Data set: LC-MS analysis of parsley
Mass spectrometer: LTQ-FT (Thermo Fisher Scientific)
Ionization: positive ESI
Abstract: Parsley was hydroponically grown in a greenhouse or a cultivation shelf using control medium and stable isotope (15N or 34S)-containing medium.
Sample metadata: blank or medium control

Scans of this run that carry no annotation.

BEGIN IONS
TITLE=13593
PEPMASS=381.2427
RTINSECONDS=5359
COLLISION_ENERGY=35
199.2051 2
293.2398 4
321.3816 4
323.2995 5
335.1891 5
337.2044 2
363.2887 100
END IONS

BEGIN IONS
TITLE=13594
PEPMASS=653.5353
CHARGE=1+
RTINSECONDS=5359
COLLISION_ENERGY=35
247.1869 2
383.3832 3
399.0855 2
401.3282 3
403.3070 5
406.8899 3
431.2526 3
521.5707 3
593.4666 3
607.1292 4
607.8079 2
611.7819 2
616.6240 2
617.6052 2
621.2253 3
622.8737 3
634.9007 17
635.6406 100
END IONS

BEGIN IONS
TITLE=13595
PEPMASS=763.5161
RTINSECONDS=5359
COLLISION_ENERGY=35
376.1931 22
433.4911 16
451.5075 22
474.5022 28
482.8201 32
498.4606 21
545.5496 19
566.9714 16
591.6282 24
617.3714 33
627.2603 40
635.8521 17
663.4194 16
685.5554 20
699.6929 35
717.0817 29
719.6564 63
722.2304 17
726.8821 18
727.9402 34
739.8344 43
745.1580 100
END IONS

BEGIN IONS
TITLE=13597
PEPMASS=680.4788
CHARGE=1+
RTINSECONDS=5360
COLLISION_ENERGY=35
245.0653 8
274.0302 8
329.2924 8
389.4310 8
462.4149 9
479.5700 7
533.4159 12
549.2389 8
564.5815 13
582.2202 8
587.6573 18
592.0618 14
601.4715 9
605.3262 10
606.7411 9
637.6617 7
647.7044 8
648.5420 11
659.4495 10
661.5934 38
662.6882 100
663.5799 20
END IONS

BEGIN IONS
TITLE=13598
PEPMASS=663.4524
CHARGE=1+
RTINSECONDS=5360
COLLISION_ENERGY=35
495.3156 4
551.3784 39
552.3828 17
607.3925 100
608.4230 37
647.3329 5
END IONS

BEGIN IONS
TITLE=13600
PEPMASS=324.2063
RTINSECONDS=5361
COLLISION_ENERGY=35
212.0888 2
268.1919 100
END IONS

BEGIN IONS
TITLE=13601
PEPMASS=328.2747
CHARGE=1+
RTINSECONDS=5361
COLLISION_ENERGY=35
111.0683 4
128.9838 4
129.8976 2
130.9819 2
143.0191 3
155.0529 2
156.0208 3
213.1374 3
214.1133 6
227.1987 3
228.1385 5
230.1875 3
249.1696 4
250.2798 6
281.1735 2
282.3446 5
291.2698 2
292.2618 3
297.3112 2
300.2651 3
309.2519 29
310.2773 100
END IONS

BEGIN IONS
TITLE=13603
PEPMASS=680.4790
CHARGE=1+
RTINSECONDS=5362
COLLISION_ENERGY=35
296.9037 13
331.3674 19
337.0739 16
366.3098 22
367.3463 18
423.7517 19
483.2126 24
509.5373 21
537.5235 15
564.4630 13
581.8397 12
619.5327 18
620.6786 14
634.2935 29
644.1838 40
649.0491 22
652.2172 15
653.3041 14
661.6966 67
662.5252 100
663.7566 28
671.9069 30
END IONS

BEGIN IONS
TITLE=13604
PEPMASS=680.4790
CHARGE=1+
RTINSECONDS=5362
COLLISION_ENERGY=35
293.0241 13
337.3464 15
353.2764 16
364.9800 21
387.8285 16
485.6647 13
495.5542 16
519.5128 14
523.9459 40
551.5976 18
563.6703 11
575.8304 13
607.4308 12
621.4224 13
624.6486 14
635.0996 13
640.0246 13
645.2618 16
653.8376 25
663.2219 100
663.8580 83
664.5806 16
END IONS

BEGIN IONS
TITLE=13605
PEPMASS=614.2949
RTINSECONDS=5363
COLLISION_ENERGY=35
254.0378 24
282.2225 58
283.2015 28
309.2086 39
341.2846 40
365.3578 28
409.1121 27
411.2967 33
437.0422 26
481.7174 33
483.4998 40
492.3536 35
509.3704 31
553.2856 65
554.4527 41
565.6077 30
567.5583 91
568.3570 37
571.8347 27
595.6317 100
596.4446 79
597.4238 63
END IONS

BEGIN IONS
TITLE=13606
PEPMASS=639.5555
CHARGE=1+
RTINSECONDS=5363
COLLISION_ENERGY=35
312.9573 8
314.2925 7
369.1078 7
371.3260 17
387.2060 14
388.3882 9
389.3707 85
405.2273 7
407.2048 25
469.1873 8
545.8166 6
562.5216 6
579.5439 10
580.5458 8
601.2723 7
603.6701 6
607.5474 9
611.6151 13
618.7236 9
620.6682 31
621.4705 100
622.5544 29
END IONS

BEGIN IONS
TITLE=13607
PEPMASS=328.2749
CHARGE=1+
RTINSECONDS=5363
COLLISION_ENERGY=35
97.0510 3
108.9777 2
110.9648 3
129.0183 5
130.1262 2
131.0434 2
143.1271 4
155.1427 2
168.9422 2
213.0927 4
214.1502 6
228.1460 3
249.2468 8
250.3024 7
268.3028 2
282.0294 7
291.2547 4
292.3609 3
309.2680 31
310.3013 100
END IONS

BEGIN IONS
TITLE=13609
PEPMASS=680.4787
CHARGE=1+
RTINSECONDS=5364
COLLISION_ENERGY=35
198.1842 18
280.1997 21
297.3528 16
340.1275 18
395.3633 15
409.3398 16
430.3397 42
433.1430 15
509.5931 14
512.8221 16
542.9927 13
548.5429 16
553.1831 29
588.4794 34
623.0936 15
624.1286 20
634.5386 22
644.9376 25
652.3846 19
661.6254 99
662.6124 100
663.4224 49
END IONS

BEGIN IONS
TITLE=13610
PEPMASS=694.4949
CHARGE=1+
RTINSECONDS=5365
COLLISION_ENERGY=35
607.4631 7
663.4149 100
END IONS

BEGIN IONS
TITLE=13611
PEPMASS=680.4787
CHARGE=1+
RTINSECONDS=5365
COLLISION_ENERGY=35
293.1923 21
339.0905 18
351.1394 14
446.3817 17
463.5284 14
531.1450 16
533.4088 18
561.6092 26
577.7136 22
607.5866 40
622.0021 38
623.1956 27
625.4707 14
631.4011 14
635.2703 14
644.9691 19
649.5795 17
652.7113 22
662.7585 48
663.5701 100
664.3506 20
670.9420 22
END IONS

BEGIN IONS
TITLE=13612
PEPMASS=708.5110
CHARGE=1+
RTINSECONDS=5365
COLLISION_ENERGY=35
607.3854 14
608.3463 10
663.3672 100
664.4233 74
690.4757 3
691.7372 5
END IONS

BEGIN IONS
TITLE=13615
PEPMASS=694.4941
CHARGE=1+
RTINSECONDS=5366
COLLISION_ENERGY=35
607.4130 8
663.3664 100
END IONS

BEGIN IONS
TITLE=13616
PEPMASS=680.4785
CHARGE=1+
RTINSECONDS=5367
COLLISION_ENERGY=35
321.2639 16
382.4032 15
403.8101 13
410.8509 13
451.3499 17
471.3952 12
479.1405 10
507.4474 27
533.5591 18
547.2989 13
561.6174 10
567.6519 11
609.6786 11
621.5764 21
625.5320 17
633.6463 11
635.1348 12
637.7745 29
639.5029 26
645.4469 11
662.8842 85
663.7238 100
END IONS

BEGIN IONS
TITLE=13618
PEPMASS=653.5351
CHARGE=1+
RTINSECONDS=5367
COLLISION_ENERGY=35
265.1927 2
323.1797 6
370.8061 2
381.3126 3
387.0370 6
401.1016 3
403.3154 6
407.1152 3
443.2438 4
444.4827 3
465.3139 2
481.4241 3
512.4397 3
595.2744 3
599.7007 3
606.9517 3
607.8814 3
609.4247 2
621.1353 2
635.0375 31
635.6946 100
636.5035 4
END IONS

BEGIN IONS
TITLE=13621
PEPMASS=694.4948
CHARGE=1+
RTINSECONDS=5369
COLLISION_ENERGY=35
607.5031 6
663.4061 100
END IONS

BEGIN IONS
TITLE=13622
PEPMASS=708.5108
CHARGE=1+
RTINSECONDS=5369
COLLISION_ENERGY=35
607.4335 18
663.4067 100
END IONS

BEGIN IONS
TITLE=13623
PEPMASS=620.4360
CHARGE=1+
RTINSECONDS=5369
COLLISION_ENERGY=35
277.2278 5
279.1159 2
321.1757 6
353.2966 2
471.2175 2
491.3939 5
515.3750 5
559.2550 3
574.0907 2
601.7542 5
602.6705 9
603.2861 100
END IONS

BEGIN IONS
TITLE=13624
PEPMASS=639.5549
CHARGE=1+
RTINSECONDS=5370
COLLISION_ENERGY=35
201.0025 6
229.0375 6
369.3715 21
371.3438 12
387.1423 31
388.7922 20
389.4091 62
406.8945 42
435.5109 7
447.0721 8
465.1723 7
467.3541 6
539.4903 6
579.7082 9
582.6152 7
590.5532 9
593.4205 7
607.8234 6
611.5787 28
616.3245 6
621.3453 100
622.3033 29
END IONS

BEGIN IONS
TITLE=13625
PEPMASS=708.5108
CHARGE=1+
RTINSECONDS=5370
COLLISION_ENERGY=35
607.3845 15
608.4243 15
663.4268 87
664.4305 100
690.8810 4
691.7701 6
END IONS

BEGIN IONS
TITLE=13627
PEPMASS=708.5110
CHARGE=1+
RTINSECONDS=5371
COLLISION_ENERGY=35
607.2802 16
663.3913 100
690.4525 4
END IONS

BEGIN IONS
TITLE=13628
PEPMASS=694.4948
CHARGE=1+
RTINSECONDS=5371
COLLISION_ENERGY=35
607.3849 5
608.4283 6
663.4285 99
664.4766 100
677.7817 3
END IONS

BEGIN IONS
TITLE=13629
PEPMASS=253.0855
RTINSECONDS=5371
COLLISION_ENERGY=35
103.0365 5
108.9947 5
123.1604 5
129.0233 16
150.9718 100
152.0772 6
166.9777 4
168.9817 4
171.1779 9
174.9953 6
188.9738 3
195.0109 7
197.1543 7
207.1067 4
212.0394 8
217.1449 8
224.1071 4
225.1469 15
235.1911 45
236.1352 4
237.1170 5
238.1061 13
END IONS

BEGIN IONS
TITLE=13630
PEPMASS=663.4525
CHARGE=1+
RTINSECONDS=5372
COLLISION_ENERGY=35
496.3429 3
497.3975 5
551.5362 16
552.3766 47
553.3433 39
607.4261 14
608.4084 100
609.3758 95
646.7973 5
647.5364 8
648.4540 6
END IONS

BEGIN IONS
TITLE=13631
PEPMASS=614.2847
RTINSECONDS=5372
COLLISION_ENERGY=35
219.1057 20
265.2450 18
283.1696 27
307.2324 25
349.2488 19
457.4789 13
492.5856 28
497.4164 26
523.3718 18
524.4007 17
525.4860 22
553.2162 15
555.9626 30
567.7261 30
568.8897 29
570.5504 14
572.1361 15
578.4083 14
592.6586 24
595.3705 76
596.2055 100
596.8610 68
END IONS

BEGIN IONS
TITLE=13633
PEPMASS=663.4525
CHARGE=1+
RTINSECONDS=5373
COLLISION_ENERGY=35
495.3029 6
551.3367 51
607.3646 100
END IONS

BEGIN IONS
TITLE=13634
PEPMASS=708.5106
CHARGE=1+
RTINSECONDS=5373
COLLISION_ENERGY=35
607.4339 17
663.4413 100
690.1708 2
END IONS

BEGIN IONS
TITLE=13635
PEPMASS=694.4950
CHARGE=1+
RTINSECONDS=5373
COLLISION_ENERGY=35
607.2930 5
608.5390 6
663.4238 100
664.4988 85
677.4211 4
END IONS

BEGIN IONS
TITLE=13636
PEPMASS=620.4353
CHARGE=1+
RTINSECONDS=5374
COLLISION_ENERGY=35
221.0803 2
265.0839 2
277.1640 5
309.1135 4
321.2814 5
491.2614 9
515.4236 5
559.4988 3
584.6180 3
601.5449 10
602.7336 10
603.4472 100
610.5460 2
END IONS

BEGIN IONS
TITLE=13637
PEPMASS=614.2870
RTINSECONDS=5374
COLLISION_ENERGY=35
251.0888 10
267.2204 23
271.0844 12
283.3212 14
285.1783 10
304.2881 11
311.3757 25
326.3688 12
423.2010 15
441.1227 10
455.2652 11
469.6775 12
480.3253 12
532.9007 17
551.2954 22
553.5073 18
567.6790 71
573.1753 10
583.2066 20
595.5839 100
596.4575 92
597.5858 14
END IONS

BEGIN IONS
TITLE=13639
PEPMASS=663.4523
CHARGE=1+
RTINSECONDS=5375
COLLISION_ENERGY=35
495.3248 6
551.3423 53
607.3618 100
END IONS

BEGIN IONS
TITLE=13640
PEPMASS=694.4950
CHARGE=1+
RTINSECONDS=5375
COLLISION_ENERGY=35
607.3738 8
608.5577 6
663.4155 85
664.4245 100
677.5478 2
END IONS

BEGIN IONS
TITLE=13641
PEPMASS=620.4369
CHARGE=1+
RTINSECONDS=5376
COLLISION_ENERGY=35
277.2811 3
321.3096 3
491.0613 5
515.3306 2
559.4601 5
573.5714 2
584.6298 2
601.8926 7
603.2975 100
END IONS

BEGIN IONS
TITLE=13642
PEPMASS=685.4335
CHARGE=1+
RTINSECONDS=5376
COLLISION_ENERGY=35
200.9683 8
270.1238 10
337.7219 9
342.0697 14
359.1675 8
430.0992 15
449.3429 9
507.1831 13
509.3555 8
541.3088 7
555.6642 11
567.4506 15
617.0333 8
624.6115 20
632.5065 8
639.3653 35
640.4783 18
641.5038 8
642.8403 16
643.8620 8
666.4731 43
667.4897 100
END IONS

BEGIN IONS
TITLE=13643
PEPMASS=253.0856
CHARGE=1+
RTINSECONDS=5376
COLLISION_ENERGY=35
129.0300 10
147.1571 4
150.9960 100
151.9601 5
168.0234 4
169.0443 7
175.0301 5
182.1147 4
183.0705 6
185.1187 5
193.0874 4
194.0777 4
197.1689 7
207.0991 7
211.0557 5
212.1466 5
216.9795 10
224.1408 4
225.1946 25
234.1716 4
235.1666 49
238.0927 14
END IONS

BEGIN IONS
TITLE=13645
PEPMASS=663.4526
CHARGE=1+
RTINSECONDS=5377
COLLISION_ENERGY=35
495.3521 7
551.3334 52
607.3436 100
END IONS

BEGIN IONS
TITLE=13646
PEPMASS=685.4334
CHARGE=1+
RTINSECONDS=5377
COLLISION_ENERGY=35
249.2372 8
283.2401 7
353.2466 7
369.3604 10
418.7491 10
441.8876 8
484.5852 10
513.7433 8
583.5074 8
610.3223 11
611.7947 24
625.4019 20
637.1918 12
639.2616 19
647.8333 23
649.2744 22
649.9091 8
658.0524 11
666.6665 38
667.3275 100
667.9525 20
671.5841 12
END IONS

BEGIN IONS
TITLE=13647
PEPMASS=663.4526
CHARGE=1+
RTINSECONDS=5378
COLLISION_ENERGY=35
495.4691 3
496.3033 5
497.4591 2
551.3524 9
552.3387 43
553.3975 19
607.5795 19
608.4260 100
609.3624 53
647.3215 8
END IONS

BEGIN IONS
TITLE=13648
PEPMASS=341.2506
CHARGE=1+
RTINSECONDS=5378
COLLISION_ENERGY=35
135.1309 3
172.9613 3
183.1115 2
187.0298 2
247.3085 3
305.2626 4
323.2551 100
END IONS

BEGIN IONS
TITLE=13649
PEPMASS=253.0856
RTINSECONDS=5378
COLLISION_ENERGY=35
119.1307 4
129.1140 6
150.9649 100
152.0589 5
165.1863 3
166.9629 5
169.0434 5
179.0958 5
183.2082 7
185.0847 3
193.0697 3
194.8390 4
209.1253 3
210.2487 3
211.8997 5
217.2471 3
223.2179 3
225.1205 13
234.1320 4
235.2241 37
237.9637 12
239.1003 5
END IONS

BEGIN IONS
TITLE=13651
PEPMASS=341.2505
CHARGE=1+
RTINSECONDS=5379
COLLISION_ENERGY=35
121.0696 3
135.1353 2
173.1469 3
247.2868 3
305.2299 6
323.2239 100
END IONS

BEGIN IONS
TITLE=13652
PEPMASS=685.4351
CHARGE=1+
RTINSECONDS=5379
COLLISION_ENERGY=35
251.2903 7
280.2819 5
336.9653 16
356.0491 15
360.3444 8
385.4456 11
411.3341 6
424.8330 7
428.5179 8
483.5410 7
527.5569 7
583.2195 7
605.2131 7
613.7420 8
621.5496 5
622.6102 7
633.6547 6
639.0214 22
649.6008 17
651.8217 9
666.4813 36
667.3373 100
END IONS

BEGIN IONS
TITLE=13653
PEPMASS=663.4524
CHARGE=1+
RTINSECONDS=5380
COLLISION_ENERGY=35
495.3005 3
496.4283 6
497.4588 2
551.3539 10
552.3074 43
553.4288 30
607.5916 19
608.4088 100
609.4677 65
646.7576 3
647.4968 7
END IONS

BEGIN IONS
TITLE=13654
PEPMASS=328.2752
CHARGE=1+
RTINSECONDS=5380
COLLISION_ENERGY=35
94.9875 2
111.0005 3
129.0520 5
129.9626 3
142.9254 3
171.0670 2
213.1761 5
214.2529 5
228.1371 5
234.0053 3
249.2372 5
250.1678 6
268.3065 2
282.2261 7
292.3615 5
309.2157 26
310.2457 100
311.2709 2
END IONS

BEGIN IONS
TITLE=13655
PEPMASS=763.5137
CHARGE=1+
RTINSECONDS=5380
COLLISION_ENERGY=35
249.1770 15
391.1817 14
494.4611 15
497.1971 23
543.3563 18
585.5583 19
620.9767 23
635.3119 17
647.8441 25
659.5120 26
662.4508 46
684.2188 14
701.3021 16
703.6909 35
705.7324 25
706.4291 14
717.4804 16
719.1335 17
728.3366 28
731.6218 18
744.8986 100
745.7438 56
END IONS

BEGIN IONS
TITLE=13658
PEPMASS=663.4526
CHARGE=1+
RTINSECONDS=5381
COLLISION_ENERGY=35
495.3183 4
496.4269 3
551.3410 45
552.4426 25
607.3890 100
608.4529 50
END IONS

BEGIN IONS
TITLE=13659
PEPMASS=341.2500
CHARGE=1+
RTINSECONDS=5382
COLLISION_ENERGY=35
121.1016 2
183.0441 2
186.9670 2
247.2226 4
305.3658 4
323.2509 100
END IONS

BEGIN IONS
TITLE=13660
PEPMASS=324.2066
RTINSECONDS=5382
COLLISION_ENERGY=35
212.1390 3
268.1634 100
END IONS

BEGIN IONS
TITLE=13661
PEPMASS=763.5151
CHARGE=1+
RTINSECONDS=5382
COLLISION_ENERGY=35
267.1388 18
349.2657 32
429.6557 18
435.1985 19
451.6603 41
475.4022 24
509.5840 21
575.2372 22
577.3109 28
591.1835 47
632.6039 25
647.5466 16
662.3730 23
682.5178 26
687.1397 21
689.4705 19
717.5814 22
718.8063 20
733.6293 38
744.8580 32
745.5475 100
748.0661 34
END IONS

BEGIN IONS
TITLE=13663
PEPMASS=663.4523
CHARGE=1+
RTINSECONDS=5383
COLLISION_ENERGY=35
495.3745 4
551.3400 42
552.4105 19
607.3572 100
608.3779 38
END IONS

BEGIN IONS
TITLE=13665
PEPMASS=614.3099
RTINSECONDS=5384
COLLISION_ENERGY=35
328.0320 21
391.2383 20
425.3627 39
451.6516 22
457.7784 30
514.5622 23
529.4774 25
538.0239 22
539.5311 33
542.3292 30
546.8755 32
553.4081 22
555.5677 28
565.6521 28
569.6144 28
572.5869 20
577.2487 31
581.7474 21
586.1071 18
595.6063 92
596.5934 100
597.5551 25
END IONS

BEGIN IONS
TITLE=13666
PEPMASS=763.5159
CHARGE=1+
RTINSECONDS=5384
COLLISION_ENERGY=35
275.0171 39
327.2095 41
349.7919 52
408.9156 53
425.3591 50
432.1143 47
468.3900 42
469.6539 43
498.9852 34
521.4199 83
571.1100 47
593.2009 50
608.7532 64
665.0229 38
703.3083 53
707.7393 42
727.6647 46
729.0115 42
745.3019 96
745.9651 100
747.5930 63
754.2867 48
END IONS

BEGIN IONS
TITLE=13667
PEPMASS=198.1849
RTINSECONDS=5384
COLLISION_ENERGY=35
66.9260 19
69.0435 44
78.9956 28
81.0780 41
82.9288 100
86.0558 25
93.0385 43
95.0418 52
97.0784 83
100.0582 34
107.0471 52
109.0732 15
111.0978 35
114.1516 40
121.1054 52
125.0308 20
128.1421 31
135.0233 16
139.1424 16
163.0665 33
180.1029 25
181.1446 30
END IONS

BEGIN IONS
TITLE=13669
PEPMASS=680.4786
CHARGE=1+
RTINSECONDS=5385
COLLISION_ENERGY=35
311.2578 13
381.0288 11
427.4088 14
438.9062 15
478.5129 27
516.4794 13
529.3821 11
544.6023 14
552.4100 23
562.5096 13
564.1761 27
579.4880 17
605.5866 13
620.8707 19
621.6053 12
622.5934 14
634.1958 18
645.1725 10
648.6291 14
661.7211 70
662.5951 100
663.6435 24
END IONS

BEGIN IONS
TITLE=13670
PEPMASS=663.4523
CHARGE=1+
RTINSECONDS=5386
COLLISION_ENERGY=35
495.3394 4
496.4624 3
551.3583 44
552.3799 22
607.3826 100
608.3581 44
END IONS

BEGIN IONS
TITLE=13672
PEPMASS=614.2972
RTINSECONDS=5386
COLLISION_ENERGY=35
219.0581 11
278.2147 11
282.3300 42
285.0753 18
310.9787 14
316.7692 14
384.8691 14
407.9049 11
523.6221 11
525.2870 11
526.5263 12
552.6815 14
553.4000 11
555.4595 15
564.4849 13
567.4603 34
568.1483 16
569.2211 24
578.5253 15
595.3929 75
596.4253 100
597.2675 12
END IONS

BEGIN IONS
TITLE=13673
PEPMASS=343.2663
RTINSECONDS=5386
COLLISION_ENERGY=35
109.0629 3
110.9736 2
249.2967 3
301.3166 4
307.2594 6
324.3964 33
325.2956 100
END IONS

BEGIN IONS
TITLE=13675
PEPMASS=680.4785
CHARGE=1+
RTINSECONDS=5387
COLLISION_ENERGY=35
330.3105 18
333.0423 20
380.4514 16
382.2684 11
412.8139 29
424.2367 11
461.5047 13
462.4067 10
493.4885 34
508.0928 14
568.5257 9
609.5544 14
612.7639 15
631.5232 10
635.6818 19
636.5949 14
644.2264 19
651.9312 10
653.1184 36
661.8348 100
662.7971 29
663.6282 20
END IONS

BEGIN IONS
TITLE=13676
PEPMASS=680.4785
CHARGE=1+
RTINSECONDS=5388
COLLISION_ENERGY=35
267.1636 11
283.2439 13
286.3506 15
323.2911 10
347.2228 13
351.8317 16
353.1706 10
400.2610 13
409.2068 15
466.8796 10
561.6233 10
562.8693 12
579.4805 12
591.4366 12
593.7347 10
621.6716 18
623.5063 32
635.7144 11
650.6003 10
662.7181 100
663.5755 85
664.2438 34
END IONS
